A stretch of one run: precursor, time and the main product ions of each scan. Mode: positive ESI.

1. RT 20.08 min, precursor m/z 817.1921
221.066	20
478.473	26
623.272	77
633.718	23
697.166	128
711.192	359
726.552	39
727.264	161
756.674	285
757.603	999
758.627	616
759.752	26
785.164	135
799.272	126

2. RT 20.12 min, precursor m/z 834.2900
184.053	999
281.115	61
283.037	37
429.117	66
430.086	64
431.076	79
447.171	34
478.448	46
503.146	110
504.153	103
505.094	243
727.252	38
742.545	112
743.238	334
773.584	64
774.562	214
775.639	68
817.136	186

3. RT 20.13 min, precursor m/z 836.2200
184.023	999
185.051	147
478.429	107
479.325	28
551.455	27
579.263	131
580.255	52
729.153	24
744.465	27
745.266	37
819.178	55

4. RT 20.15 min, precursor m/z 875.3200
531.572	82
549.884	110
618.584	151
691.507	171
692.592	85
756.585	999
757.590	758
771.069	99
772.723	88
782.842	114
815.591	753
816.504	583
817.571	178
824.628	94
825.909	80
844.212	69
856.622	326
857.617	214

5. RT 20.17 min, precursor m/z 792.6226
104.107	32
184.073	203
250.253	102
262.253	999
264.268	29
280.263	103
368.389	25
478.329	43
614.622	36
630.618	28

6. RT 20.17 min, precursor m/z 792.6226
184.071	36
262.246	464
368.406	25
478.361	76
600.600	30
612.598	999
614.640	117
630.646	336
733.536	34
734.640	48
756.560	23
774.611	106
792.626	36

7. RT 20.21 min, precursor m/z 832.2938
146.982	250
281.051	83
282.040	155
341.019	82
355.070	146
419.257	85
472.246	105
478.329	999
517.224	109
530.527	90
551.504	486
576.296	449
627.543	86
649.517	321
710.484	105
713.444	226
772.516	498
773.477	94

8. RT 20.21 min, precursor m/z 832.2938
281.006	169
355.003	117
371.055	73
429.057	336
445.010	107
478.301	521
503.012	585
519.133	92
576.244	481
609.950	62
649.574	138
739.796	79
741.096	720
743.931	119
772.522	999
773.487	861
813.492	64
814.606	127

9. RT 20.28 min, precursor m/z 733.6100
184.034	999
185.076	228
186.125	65
714.625	63
715.682	114

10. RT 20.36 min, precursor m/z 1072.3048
282.185	38
285.027	29
325.000	39
355.089	236
356.089	97
359.860	32
429.268	101
430.160	65
445.117	52
446.285	33
446.900	42
503.115	86
504.209	120
560.287	48
577.086	38
1036.135	33
1038.049	999
1038.713	104

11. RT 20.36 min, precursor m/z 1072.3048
267.035	52
281.153	92
324.985	46
341.059	149
355.183	317
371.133	129
429.146	386
445.233	189
496.297	30
502.582	59
503.224	303
577.210	72
667.394	67
724.584	25
1021.021	64
1034.633	34
1036.123	213
1037.295	999

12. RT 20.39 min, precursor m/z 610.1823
147.066	68
149.045	121
221.084	345
239.095	62
266.999	152
281.051	237
285.010	162
299.062	98
326.966	37
344.977	29
355.070	999
400.985	165
415.037	105
418.995	30
489.056	24

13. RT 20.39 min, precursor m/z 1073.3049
299.267	42
325.065	71
341.145	44
343.083	78
355.048	281
356.198	116
357.076	76
358.094	56
360.076	33
429.413	156
430.261	35
431.129	64
446.277	78
498.423	40
502.996	39
506.346	47
1039.512	415
1040.427	999

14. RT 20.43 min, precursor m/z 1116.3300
255.162	53
256.318	44
283.294	215
592.234	26
599.588	126
626.173	27
738.564	57
782.793	999
834.325	40
1057.818	49
1065.633	91
1078.716	51

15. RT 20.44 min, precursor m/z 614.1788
147.066	88
149.045	148
221.084	241
222.085	132
223.081	267
268.996	140
281.051	96
283.048	229
287.007	176
301.059	87
355.070	198
356.071	237
357.068	999
358.068	430
359.066	589
402.983	137
404.980	141
419.033	111

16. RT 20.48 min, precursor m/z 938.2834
147.066	84
149.045	150
207.032	58
221.084	92
223.064	112
225.043	76
237.079	589
250.984	47
266.999	204
281.051	415
285.009	285
299.062	199
341.018	647
355.070	999
359.029	277
371.107	43
400.989	46
429.090	88

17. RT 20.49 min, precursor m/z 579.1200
221.156	675
222.172	280
223.208	423
239.144	91
281.093	188
282.160	142
283.121	401
299.132	115
354.026	102
355.074	681
356.136	244
357.062	970
415.083	197
416.219	370
417.083	999
491.031	576
521.194	126
561.652	145

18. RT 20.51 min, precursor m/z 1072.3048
250.868	108
281.139	140
354.956	365
356.127	323
372.930	67
429.275	158
430.158	158
503.171	101
504.717	181
519.175	78
520.365	124
725.168	71
816.280	236
828.661	69
1036.909	258
1038.292	999
1043.839	105
1055.034	128

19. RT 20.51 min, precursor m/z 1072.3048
222.983	29
266.996	165
281.032	209
285.123	71
295.291	28
341.190	67
355.126	440
359.108	64
372.979	91
429.291	180
444.925	47
503.111	201
577.149	116
987.560	122
1014.511	38
1020.387	73
1036.010	131
1037.246	999

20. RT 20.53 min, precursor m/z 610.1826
147.066	73
149.045	119
221.084	329
239.095	67
266.999	157
281.051	237
285.010	158
299.062	102
326.966	35
344.977	28
355.070	999
400.984	160
415.037	108
418.995	30
489.056	24

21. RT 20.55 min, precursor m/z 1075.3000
282.998	186
341.178	143
355.310	271
356.282	253
359.792	177
431.152	154
504.122	127
505.568	193
522.186	208
724.530	210
728.135	212
841.561	148
959.502	198
990.475	151
1003.452	171
1040.216	999
1057.607	710
1058.663	167

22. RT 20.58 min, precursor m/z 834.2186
146.982	476
147.985	23
341.305	53
342.308	47
489.238	25
490.241	32
628.538	153
629.546	21
649.516	139
650.520	999
651.525	123
774.512	127
775.510	23

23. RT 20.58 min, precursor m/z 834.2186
649.544	23
650.530	143
651.532	39
773.729	122
774.534	999
775.511	265
817.050	48

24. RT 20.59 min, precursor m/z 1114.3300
779.590	848
780.679	643
808.721	366
813.762	958
815.669	700
833.770	374
834.775	573
841.957	350
861.741	868
918.622	409
950.834	228
994.637	298
996.656	234
1011.569	382
1026.131	612
1038.738	476
1072.685	725
1105.917	999

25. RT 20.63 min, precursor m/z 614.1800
149.044	220
151.041	130
221.084	266
222.085	144
223.081	298
268.995	212
281.052	113
283.048	237
287.007	145
301.060	163
355.070	209
356.070	243
357.067	999
358.068	437
359.064	715
402.983	149
403.982	182
404.980	168

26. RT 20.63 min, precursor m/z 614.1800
221.095	29
222.119	22
223.162	44
269.145	24
282.020	22
283.138	42
284.962	21
355.083	186
356.101	260
357.058	999
358.091	429
359.080	704
373.113	51
374.131	21
375.117	34
581.226	117
596.461	45
597.393	73

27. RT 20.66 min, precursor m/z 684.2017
147.066	364
149.045	668
167.055	38
207.032	135
221.084	999
225.043	206
239.095	173
267.001	100
281.051	220
285.010	141
299.062	88
326.970	29
341.017	355
355.070	274
359.028	147
400.984	650
418.994	137
475.002	338

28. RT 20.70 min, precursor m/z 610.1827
147.066	87
149.045	153
221.084	394
239.095	84
266.999	214
281.051	271
285.010	225
299.062	109
326.966	45
344.977	27
355.070	999
400.985	201
415.037	99
418.995	37

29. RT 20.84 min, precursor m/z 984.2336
146.982	653
147.064	137
149.044	265
502.328	163
506.365	196
603.536	248
604.547	117
625.516	999
626.526	214
668.958	171
749.509	843
767.359	106
776.367	103
808.587	536
823.412	176
846.672	346
871.399	391
872.401	233

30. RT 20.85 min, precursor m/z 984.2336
771.042	37
787.116	64
808.580	96
845.127	66
846.770	35
859.153	47
861.000	43
866.510	130
867.630	69
868.594	77
876.419	27
877.120	156
926.608	36
927.528	83
928.484	59
933.105	342
949.090	999
967.110	25

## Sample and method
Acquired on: LTQ Velos ETD
Run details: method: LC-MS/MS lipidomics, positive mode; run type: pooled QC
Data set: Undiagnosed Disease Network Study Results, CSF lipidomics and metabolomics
